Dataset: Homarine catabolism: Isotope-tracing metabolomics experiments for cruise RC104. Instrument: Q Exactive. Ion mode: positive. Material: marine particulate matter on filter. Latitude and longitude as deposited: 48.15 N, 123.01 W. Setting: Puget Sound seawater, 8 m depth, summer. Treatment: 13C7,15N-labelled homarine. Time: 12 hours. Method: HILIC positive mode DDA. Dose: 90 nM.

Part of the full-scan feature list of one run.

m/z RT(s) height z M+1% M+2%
235.967 1049 7.4e3 - - -
299.981 1049 7.2e3 - - -
143.011 1051 5.7e4 - - -
161.128 1051 7.3e3 - - -
149.060 1052 6.7e3 - - -
211.952 1053 3.3e4 - - -
147.008 1053 9.0e3 - - -
96.053 1053 7.0e3 - - -
175.952 1053 6.9e3 - - -
197.972 1055 1.4e4 - - -
320.911 1055 8.1e3 - - -
75.094 1055 7.9e3 - - -
88.088 1055 7.5e3 - - -
409.881 1056 7.9e3 - - -
285.200 1056 7.9e3 - - -
76.076 1056 7.5e3 - - -
102.067 1056 7.2e3 - - -
83.015 1056 6.9e3 - - -
143.030 1058 7.4e3 - - -
183.028 1059 6.8e3 - - -
211.108 1061 9.5e3 - - -
221.920 1061 7.8e3 - - -
87.056 1061 7.3e3 - - -
156.077 1062 2.3e4 - - -
243.207 1062 8.5e3 - - -
81.521 1062 8.3e3 - - -
219.930 1062 8.1e3 - - -
346.950 1062 7.0e3 - - -
175.123 1062 6.9e3 - - -
229.199 1063 7.7e3 - - -
267.976 1063 6.7e3 - - -
82.014 1065 4.1e4 - - -
327.918 1065 1.1e4 - - -
257.921 1065 7.4e3 - - -
161.096 1066 2.0e4 - - -
170.027 1066 8.4e3 - - -
264.909 1066 6.8e3 - - -
103.051 1066 6.8e3 - - -
149.117 1066 6.7e3 - - -
208.170 1068 7.0e3 - - -
252.871 1069 1.2e4 - - -
232.114 1069 7.2e3 - - -
289.917 1071 8.2e3 - - -
403.850 1072 1.1e4 - - -
223.987 1072 9.2e3 - - -
184.003 1072 8.0e3 - - -
114.956 1072 6.8e3 - - -
100.051 1072 6.7e3 - - -
303.903 1074 2.9e4 - - -
138.969 1074 1.3e4 - - -
197.129 1074 6.6e3 - - -
450.907 1075 8.5e3 - - -
198.128 1075 7.5e3 - - -
212.938 1075 7.4e3 - - -
296.926 1075 7.1e3 - - -
167.049 1075 7.1e3 - - -
292.908 1075 6.8e3 - - -
146.037 1075 6.8e3 - - -
83.015 1075 6.7e3 - - -
196.975 1076 1.2e4 - - -
276.886 1076 1.1e4 - - -
345.916 1076 8.1e3 - - -
183.028 1076 7.9e3 - - -
378.905 1076 7.9e3 - - -
132.966 1076 7.7e3 - - -
198.012 1076 6.9e3 - - -
318.843 1076 6.8e3 - - -
346.950 1076 6.6e3 - - -
361.893 1078 1.0e4 - - -
75.094 1079 7.2e3 - - -
217.950 1080 1.2e4 - - -
375.116 1080 9.7e3 - - -
244.935 1080 9.4e3 - - -
141.113 1080 7.0e3 - - -
149.117 1080 6.7e3 - - -
308.930 1082 7.4e3 - - -
290.269 1082 6.9e3 - - -
179.064 1082 6.7e3 - - -
208.191 1083 7.1e3 - - -
233.980 1083 6.8e3 - - -
170.068 1085 2.1e4 - - -
247.165 1085 9.4e3 - - -
101.079 1085 6.9e3 - - -
237.001 1086 2.1e4 - - -
125.071 1086 1.6e4 - - -
143.030 1086 7.3e3 - - -
95.086 1088 8.8e3 - - -
347.893 1088 8.0e3 - - -
245.927 1089 1.7e4 - - -
422.895 1089 8.8e3 - - -
378.905 1089 7.4e3 - - -
286.212 1089 7.0e3 - - -
88.089 1091 1.0e4 - - -
162.128 1091 6.7e3 - - -
138.103 1092 7.5e3 - - -
300.905 1092 7.0e3 - - -
221.920 1092 6.7e3 - - -
189.970 1094 7.7e3 - - -
98.080 1096 6.8e3 - - -
284.867 1099 9.6e3 - - -
90.056 1099 7.6e3 - - -
271.931 1099 6.9e3 - - -
383.400 1100 4.0e4 - - -
181.031 1100 3.7e4 - - -
219.930 1100 7.5e3 - - -
184.003 1100 6.7e3 - - -
315.959 1101 6.8e3 - - -
73.078 1103 8.1e3 - - -
381.868 1103 6.8e3 - - -
230.085 1104 7.1e3 - - -
304.902 1106 7.0e3 - - -
218.895 1107 2.3e4 - - -
255.098 1107 8.8e3 - - -
88.089 1107 7.9e3 - - -
173.129 1109 1.4e4 - - -
153.958 1109 1.4e4 - - -
521.358 1109 8.1e3 - - -
208.170 1109 6.9e3 - - -
169.095 1110 7.8e3 - - -
333.931 1110 7.2e3 - - -
123.055 1111 1.4e4 - - -
81.521 1111 8.9e3 - - -
117.139 1114 8.4e3 - - -
281.945 1114 6.9e3 - - -
141.022 1114 6.7e3 - - -
128.071 1115 1.9e4 - - -
129.102 1115 8.7e3 - - -
263.944 1115 6.8e3 - - -
226.086 1117 1.0e4 - - -
221.023 1117 1.0e4 - - -
179.064 1117 6.7e3 - - -
229.199 1118 7.6e3 - - -
130.086 1120 5.7e4 - - -
84.081 1120 5.0e4 - - -
261.946 1120 3.6e4 - - -
267.113 1120 8.5e3 - - -
109.102 1120 7.3e3 - - -
409.881 1120 6.9e3 - - -
221.920 1120 6.7e3 - - -
191.077 1121 8.3e3 - - -
266.079 1121 6.9e3 - - -
183.028 1123 1.0e4 - - -
436.342 1124 9.4e3 - - -
181.163 1124 6.8e3 - - -
215.949 1125 7.6e3 - - -
280.887 1127 9.7e3 - - -
208.170 1127 7.6e3 - - -
76.076 1127 6.8e3 - - -
209.075 1127 6.6e3 - - -
99.092 1128 9.6e3 - - -
114.968 1129 6.8e3 - - -
73.078 1131 7.8e3 - - -
198.012 1131 7.4e3 - - -
335.907 1131 7.1e3 - - -
123.049 1132 9.6e3 - - -
325.960 1132 8.5e3 - - -
333.907 1132 6.7e3 - - -
273.254 1134 2.0e4 - - -
146.037 1134 7.9e3 - - -
166.050 1134 7.2e3 - - -
303.929 1135 1.1e4 - - -
259.939 1137 7.6e3 - - -
100.051 1137 6.9e3 - - -
142.006 1138 7.9e3 - - -
125.082 1138 7.2e3 - - -
149.117 1138 7.1e3 - - -
234.918 1138 7.1e3 - - -
292.908 1138 6.9e3 - - -
83.086 1138 6.8e3 - - -
125.071 1139 1.6e4 - - -
259.963 1139 7.3e3 - - -
381.868 1139 7.1e3 - - -
273.964 1139 6.8e3 - - -
138.103 1139 6.7e3 - - -
492.324 1139 6.6e3 - - -
290.269 1141 8.6e3 - - -
215.146 1142 1.1e4 - - -
184.037 1142 6.7e3 - - -
252.144 1145 8.1e3 - - -
181.163 1146 7.4e3 - - -
137.980 1146 7.3e3 - - -
77.039 1149 1.1e4 - - -
378.905 1149 8.5e3 - - -
88.089 1149 7.4e3 - - -
99.971 1149 7.3e3 - - -
299.943 1151 7.5e3 - - -
189.970 1151 7.1e3 - - -
167.013 1152 8.2e3 - - -
83.015 1152 6.9e3 - - -
178.903 1153 2.2e4 - - -
136.946 1153 8.7e3 - - -
244.935 1155 7.8e3 - - -
259.963 1155 7.7e3 - - -
156.945 1155 7.5e3 - - -
264.909 1155 7.3e3 - - -
235.967 1155 7.1e3 - - -
162.128 1156 7.4e3 - - -
124.097 1156 7.3e3 - - -
88.089 1160 9.0e3 - - -
285.200 1160 6.9e3 - - -
